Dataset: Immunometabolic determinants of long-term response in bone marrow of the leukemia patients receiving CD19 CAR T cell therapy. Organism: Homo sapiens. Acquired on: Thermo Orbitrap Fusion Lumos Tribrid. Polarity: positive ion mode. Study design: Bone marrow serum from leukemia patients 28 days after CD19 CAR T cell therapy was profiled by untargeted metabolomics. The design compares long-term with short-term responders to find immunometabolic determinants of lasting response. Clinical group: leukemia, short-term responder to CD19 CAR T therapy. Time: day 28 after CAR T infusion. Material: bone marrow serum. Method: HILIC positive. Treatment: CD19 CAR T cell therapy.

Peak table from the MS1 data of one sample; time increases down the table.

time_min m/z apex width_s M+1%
3.15 124.087 1.5e6 4 -
3.15 772.584 5.8e5 15 48
3.15 790.621 2.5e5 18 -
3.15 468.389 1.9e5 8 -
3.17 178.291 1.2e6 2 -
3.19 186.995 2.6e5 6 -
3.19 750.543 2.4e5 17 -
3.19 84.621 2.2e5 16 -
3.19 725.530 2.0e5 11 -
3.20 763.594 5.3e5 15 -
3.20 173.067 1.8e5 17 -
3.21 178.288 1.8e6 4 -
3.21 478.329 2.4e5 5 -
3.21 142.061 2.2e5 14 -
3.21 186.222 2.1e5 6 -
3.22 83.060 1.9e6 5 -
3.22 144.982 1.2e6 126 -
3.23 454.347 4.7e5 10 -
3.23 84.509 2.5e5 8 -
3.23 84.511 2.0e5 10 -
3.24 86.060 9.8e5 37 -
3.25 184.073 2.1e6 40 -
3.25 84.285 1.9e6 14 -
3.25 114.091 1.0e6 26 -
3.25 84.287 9.1e5 14 -
3.25 84.397 7.7e5 14 -
3.25 98.984 4.7e5 25 -
3.25 426.358 3.9e5 42 -
3.25 84.398 3.9e5 15 -
3.25 482.405 2.5e5 13 -
3.25 747.573 1.9e5 6 -
3.26 453.344 1.4e6 13 -
3.26 724.527 3.6e5 12 -
3.28 124.087 1.6e6 6 -
3.28 283.283 2.5e5 6 -
3.28 189.642 1.9e5 12 -
3.28 196.126 1.9e5 13 -
3.29 282.279 7.2e5 13 -
3.29 300.290 5.7e5 9 26
3.29 151.096 4.8e5 59 -
3.29 329.113 4.2e5 15 -
3.29 400.342 4.1e5 61 -
3.29 178.291 1.3e6 3 -
3.29 301.118 2.7e5 28 -
3.29 745.557 1.8e5 13 -
3.29 424.364 1.7e5 37 -
3.30 322.295 2.3e5 73 -
3.31 218.154 2.7e5 51 -
3.31 754.538 2.6e5 7 -
3.31 370.295 2.1e5 21 -
3.32 446.181 2.4e5 44 -
3.32 264.175 2.3e5 7 -
3.33 744.554 4.8e5 17 -
3.34 217.105 2.6e5 3 -
3.35 86.060 8.9e5 3 -
3.35 112.076 5.6e5 46 -
3.35 116.107 1.8e5 8 -
3.36 746.568 3.4e5 16 40
3.36 235.119 2.2e5 15 -
3.37 298.274 2.0e5 10 -
3.38 125.071 1.0e6 57 -
3.38 575.256 2.8e5 17 -
3.38 280.264 1.9e5 18 -
3.39 86.060 9.7e5 2 -
3.39 170.118 2.5e5 32 -
3.39 214.988 2.2e5 5 -
3.39 379.175 2.0e5 10 -
3.40 416.264 3.6e5 34 -
3.40 299.139 1.8e5 11 -
3.41 338.342 2.1e5 40 -
3.41 142.123 1.7e5 14 -
3.41 413.217 1.7e5 33 -
3.42 734.567 1.1e6 15 40
3.42 178.287 8.3e5 2 -
3.42 148.097 4.0e5 47 -
3.42 95.085 3.2e5 44 -
3.42 198.185 2.9e5 15 -
3.42 286.098 2.0e5 17 -
3.42 111.080 1.8e5 40 -
3.43 399.251 2.0e6 238 -
3.43 248.222 6.3e5 10 -
3.43 490.981 3.1e5 47 -
3.43 284.295 2.4e5 15 -
3.43 294.206 2.1e5 5 -
3.43 705.581 2.0e5 32 -
3.43 200.997 1.8e5 5 -
3.44 766.536 3.4e5 12 -
3.45 730.538 1.3e6 15 43
3.45 137.071 6.1e5 44 -
3.45 214.144 1.8e5 21 -
3.46 768.553 4.9e5 12 38
3.46 106.086 3.1e5 18 -
3.46 137.046 2.7e5 12 -
3.46 330.264 2.1e5 45 -
3.46 126.091 2.0e5 45 -
3.46 229.199 1.8e5 14 -
3.46 173.133 1.7e5 40 -
3.48 764.522 5.7e5 11 44
3.48 264.176 3.7e5 29 -
3.48 232.998 2.8e5 40 -
